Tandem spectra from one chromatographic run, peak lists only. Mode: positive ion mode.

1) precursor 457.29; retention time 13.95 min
# +++, >20%
385.2056 185.1100 159.0941 197.1101 75.0277
# ++, 5-20%
149.0469 386.2077 309.1424 295.1271 183.0934 74.0982 414.2879 198.1177 382.0214

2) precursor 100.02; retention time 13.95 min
# +++, >20%
55.0558 83.0873 83.0508 58.0668 81.0716
# ++, 5-20%
79.0559 71.0508 59.0506
# +, <5%
82.0749

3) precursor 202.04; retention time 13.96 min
# +++, >20%
108.0463 80.0512
# ++, 5-20%
67.0559 157.0522 81.0716 55.0557
# +, <5%
156.0834 109.0498 95.0874 109.1030 105.0717 116.0550

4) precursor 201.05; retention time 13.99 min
# +++, >20%
108.0462 80.0512
# ++, 5-20%
67.0558 109.1026 93.0589 57.0713 95.0870 81.0716

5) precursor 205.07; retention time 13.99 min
# +++, >20%
149.0253 57.0715
# ++, 5-20%
178.0512 121.0302 132.0464 65.0400

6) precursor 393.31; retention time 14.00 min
# +++, >20%
376.2627 149.0468 360.2414 57.0713 151.0261 149.0257 155.0127
# ++, 5-20%
361.2427 150.0474 98.9861 67.0559 74.0981 75.0278 377.2663

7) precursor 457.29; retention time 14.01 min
# +++, >20%
385.2048 185.1102
# ++, 5-20%
197.1100 183.0943 168.0831 159.0940 198.1176 75.0277 149.0470 184.1012 158.9648 309.1409 113.8740 130.0668

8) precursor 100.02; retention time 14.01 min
# +++, >20%
55.0559 83.0872 83.0509 81.0717 58.0666
# ++, 5-20%
59.0507
# +, <5%
89.9734 79.0560 72.8806 55.0194 81.0132 53.0402 80.0593

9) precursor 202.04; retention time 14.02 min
# +++, >20%
108.0462 80.0511
# ++, 5-20%
109.0494 55.0556 67.0557 95.0872 81.0714 57.0713
# +, <5%
69.0714 157.0515 184.2086 109.1029

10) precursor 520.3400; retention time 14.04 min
# +++, >20%
74.0981
# ++, 5-20%
75.1014 73.0484
# +, <5%
149.0468 75.0276 455.5048

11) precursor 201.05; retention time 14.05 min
# +++, >20%
108.0462
# ++, 5-20%
80.0512 81.0717 95.0871 67.0557 57.0712 184.0784 69.0713 93.0590 156.0826

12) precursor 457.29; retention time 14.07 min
# +++, >20%
385.2053 185.1094 149.0472
# ++, 5-20%
75.0276 183.0943 197.1106 159.0938 130.0673 83.0623 325.7479 201.1052 113.8772 158.9656 386.2102

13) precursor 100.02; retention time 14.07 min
# +++, >20%
55.0558 83.0873 83.0508 58.0665 81.0714
# ++, 5-20%
59.0508 72.8790 71.0509 89.9768 79.0557
# +, <5%
55.0192

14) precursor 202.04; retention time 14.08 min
# +++, >20%
108.0462 80.0512
# ++, 5-20%
157.0516 81.0715 156.0824 67.0559 109.0498
# +, <5%
55.0557

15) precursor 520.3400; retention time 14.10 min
# +++, >20%
74.0982
# ++, 5-20%
75.1013 75.0276 149.0470 73.0485
# +, <5%
281.0537

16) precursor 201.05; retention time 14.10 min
# +++, >20%
108.0463 80.0513
# ++, 5-20%
81.0714 93.0590 57.0714 67.0558
# +, <5%
69.0715

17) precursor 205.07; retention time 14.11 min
# +++, >20%
149.0253 57.0715
# ++, 5-20%
178.0521 121.0302 132.0461 150.0289

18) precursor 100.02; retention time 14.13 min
# +++, >20%
55.0558 83.0872 83.0509 81.0715 58.0668
# ++, 5-20%
79.0560 59.0507 53.0400 71.0507 82.0749

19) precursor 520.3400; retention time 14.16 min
# +++, >20%
74.0982
# ++, 5-20%
75.1014 73.0485 75.0277
# +, <5%
149.0470 281.0542

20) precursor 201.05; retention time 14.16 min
# +++, >20%
108.0462 80.0512
# ++, 5-20%
93.0590 81.0713 184.0779 95.0871

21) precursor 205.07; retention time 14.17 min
# +++, >20%
149.0253
# ++, 5-20%
57.0715 178.0521 121.0305 132.0467

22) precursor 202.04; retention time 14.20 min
# +++, >20%
108.0462
# ++, 5-20%
80.0514 109.0493
# +, <5%
156.0826 83.0870 157.0521

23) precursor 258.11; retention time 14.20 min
# +++, >20%
75.0278 104.1089 149.0472
# ++, 5-20%
57.0715 81.0714 89.9754 56.9663 81.0337 67.0557 86.0980 95.0878 113.8775 151.0259 60.0823

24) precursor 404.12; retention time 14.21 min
# +++, >20%
149.0467 151.0261 150.0467 360.2414 361.2438
# ++, 5-20%
152.0260 151.0441 167.0576 362.2426 169.0374
# +, <5%
153.0233

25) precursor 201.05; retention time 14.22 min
# +++, >20%
108.0462
# ++, 5-20%
80.0512 81.0713 93.0588 184.0783 156.0830

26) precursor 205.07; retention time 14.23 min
# +++, >20%
149.0252 57.0714
# ++, 5-20%
178.0515 121.0304 132.0465 65.0401
# +, <5%
150.0287

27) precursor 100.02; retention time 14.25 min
# +++, >20%
83.0873 55.0559 83.0509 81.0716 58.0667
# ++, 5-20%
59.0508 79.0558 53.0400 82.0750 71.0507

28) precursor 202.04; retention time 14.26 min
# +++, >20%
108.0462
# ++, 5-20%
80.0514 109.0500 81.0715
# +, <5%
133.0518 156.0834 55.0558

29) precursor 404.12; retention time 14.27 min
# +++, >20%
149.0467 151.0259 361.2419 360.2410 150.0473
# ++, 5-20%
151.0441 152.0273 362.2432 167.0570 73.0483
# +, <5%
153.0234 72.8788 245.2873 153.9929

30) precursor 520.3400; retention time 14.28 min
# +++, >20%
74.0981
# ++, 5-20%
75.1014 75.0278 149.0475 73.0483

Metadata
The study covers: Bacteria, Fungi
Instrument: Q Exactive Plus
Preparation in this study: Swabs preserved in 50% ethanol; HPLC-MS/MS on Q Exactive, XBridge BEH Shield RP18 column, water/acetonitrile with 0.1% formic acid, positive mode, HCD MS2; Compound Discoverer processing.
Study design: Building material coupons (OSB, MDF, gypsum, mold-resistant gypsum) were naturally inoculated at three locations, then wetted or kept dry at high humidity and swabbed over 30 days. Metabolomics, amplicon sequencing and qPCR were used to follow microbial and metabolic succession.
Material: building material coupon swab
Setting: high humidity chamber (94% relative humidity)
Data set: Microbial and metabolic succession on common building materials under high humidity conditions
